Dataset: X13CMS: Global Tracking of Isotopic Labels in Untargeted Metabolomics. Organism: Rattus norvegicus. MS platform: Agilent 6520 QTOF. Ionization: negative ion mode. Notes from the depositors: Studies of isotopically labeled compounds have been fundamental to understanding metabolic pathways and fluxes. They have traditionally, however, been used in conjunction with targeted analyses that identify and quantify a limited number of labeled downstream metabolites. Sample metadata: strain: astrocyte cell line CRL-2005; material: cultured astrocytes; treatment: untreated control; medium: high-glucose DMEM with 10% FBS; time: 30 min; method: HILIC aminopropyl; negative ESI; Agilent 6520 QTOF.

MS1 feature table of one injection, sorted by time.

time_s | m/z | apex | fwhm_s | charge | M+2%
1151 | 577.899 | 2.6e3 | 25 | - | -
1151 | 406.078 | 2.5e3 | 39 | - | -
1151 | 291.925 | 2.5e3 | 39 | - | -
1151 | 271.944 | 2.4e3 | 50 | - | -
1151 | 355.943 | 2.4e3 | 59 | - | -
1151 | 213.988 | 2.4e3 | 8 | - | -
1151 | 307.015 | 2.3e3 | 19 | - | -
1151 | 740.806 | 2.1e3 | 9 | - | -
1152 | 233.967 | 3.8e3 | 56 | - | -
1152 | 445.986 | 2.5e3 | 22 | - | -
1152 | 724.867 | 2.4e3 | 6 | - | -
1153 | 235.965 | 2.7e3 | 53 | - | -
1153 | 373.928 | 2.2e3 | 51 | - | -
1153 | 508.050 | 2.2e3 | 19 | - | -
1154 | 533.024 | 2.9e3 | 54 | - | -
1154 | 355.947 | 2.3e3 | 8 | - | -
1155 | 261.053 | 8.2e3 | 241 | 1 | -
1155 | 751.779 | 2.2e3 | 12 | - | -
1155 | 317.967 | 2.2e3 | 21 | - | -
1156 | 486.977 | 3.3e3 | 13 | - | -
1156 | 293.922 | 2.7e3 | 39 | - | -
1156 | 464.033 | 2.3e3 | 19 | - | -
1156 | 382.034 | 2.2e3 | 20 | - | -
1157 | 449.026 | 9.6e3 | 86 | 1 | -
1157 | 662.851 | 2.9e3 | 14 | - | -
1157 | 344.058 | 2.8e3 | 30 | - | -
1157 | 351.880 | 2.3e3 | 38 | - | -
1157 | 368.026 | 2.3e3 | 68 | - | -
1158 | 148.980 | 4.4e3 | 134 | - | -
1158 | 778.791 | 2.2e3 | 10 | - | -
1158 | 615.020 | 2.1e3 | 34 | - | -
1159 | 369.022 | 5.1e3 | 88 | - | -
1159 | 263.047 | 4.1e3 | 23 | - | -
1159 | 704.883 | 2.8e3 | 32 | - | -
1159 | 840.737 | 2.4e3 | 8 | - | -
1160 | 130.957 | 3.6e3 | 235 | - | -
1160 | 392.069 | 2.4e3 | 39 | - | -
1160 | 635.847 | 2.2e3 | 28 | - | -
1161 | 794.411 | 2.3e3 | 13 | - | -
1162 | 540.884 | 2.9e3 | 16 | - | -
